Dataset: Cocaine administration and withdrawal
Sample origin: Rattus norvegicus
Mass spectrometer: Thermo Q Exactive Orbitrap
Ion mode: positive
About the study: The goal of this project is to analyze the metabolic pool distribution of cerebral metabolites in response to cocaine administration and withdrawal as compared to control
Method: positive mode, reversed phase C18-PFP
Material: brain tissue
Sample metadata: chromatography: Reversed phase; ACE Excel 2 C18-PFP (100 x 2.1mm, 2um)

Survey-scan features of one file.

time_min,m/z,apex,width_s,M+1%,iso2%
5.95,411.6,1.5e6,4,-,-
5.95,619.6,3.1e5,2,-,-
5.95,495.8,2.2e5,3,29,-
5.95,819.5,1.5e5,2,-,-
5.96,620.6,6.9e5,3,50,-
5.96,454.0,4.4e5,4,32,-
5.96,809.4,3.8e5,2,-,-
5.96,826.6,1.2e5,4,-,-
5.96,624.4,1.2e5,3,-,-
5.96,410.4,2.1e5,5,-,-
5.96,623.4,1.7e5,2,-,-
5.96,623.9,1.5e5,3,-,-
6.01,206.7,6.6e5,5,-,-
6.01,326.7,4.6e5,4,-,-
6.01,177.0,3.6e5,4,-,-
6.01,207.9,2.6e5,4,-,-
6.01,204.1,2.5e5,3,-,-
6.01,330.0,2.3e5,5,-,-
6.01,206.0,2.1e5,4,-,-
6.01,200.8,1.7e5,20,-,-
6.01,176.2,1.7e5,4,-,-
6.02,204.7,9.9e5,5,-,-
6.02,172.9,9.8e5,5,-,-
6.02,174.9,6.5e5,4,-,-
6.02,328.7,5.5e5,3,-,-
6.02,330.8,4.8e5,3,26,-
6.02,208.7,4.2e5,4,-,-
6.02,282.7,2.9e5,15,-,-
6.02,256.9,2.1e5,3,19,18
6.02,332.7,1.9e5,4,27,-
6.02,198.8,4.4e5,18,17,-
6.02,161.0,2.6e5,3,-,-
6.02,288.6,1.9e5,3,16,-
6.02,268.7,1.7e5,16,-,-
6.07,96.9,4.3e5,4,-,-
6.08,898.5,2.2e5,11,58,29
6.08,410.9,1.7e5,3,-,-
6.09,666.1,4.6e5,13,49,-
6.09,872.5,1.8e5,15,69,30
6.09,369.3,1.5e5,11,35,-
6.16,608.4,1.6e5,16,-,-
6.16,668.2,1.3e5,13,52,-
6.23,186.9,3.2e5,9,-,-
6.24,212.7,1.6e5,9,-,-
6.25,181.0,5.5e5,7,-,-
6.26,139.1,2.7e5,6,-,-
6.26,125.1,2.4e5,5,9,-
6.26,180.3,2.3e5,13,-,-
6.26,90.2,2.2e5,5,-,-
6.26,198.0,1.4e5,14,-,-
6.26,172.2,1.2e5,3,-,-
6.29,182.0,3.8e5,5,-,-
6.30,195.2,4.1e5,15,-,-
6.30,95.8,1.7e5,3,-,-
6.30,164.2,1.4e5,21,-,-
6.31,195.8,1.9e6,9,16,-
6.32,96.9,1.2e6,13,-,-
6.32,194.0,1.9e5,11,-,-
6.41,165.0,2.5e5,23,-,-
6.54,209.8,2.0e5,30,-,-
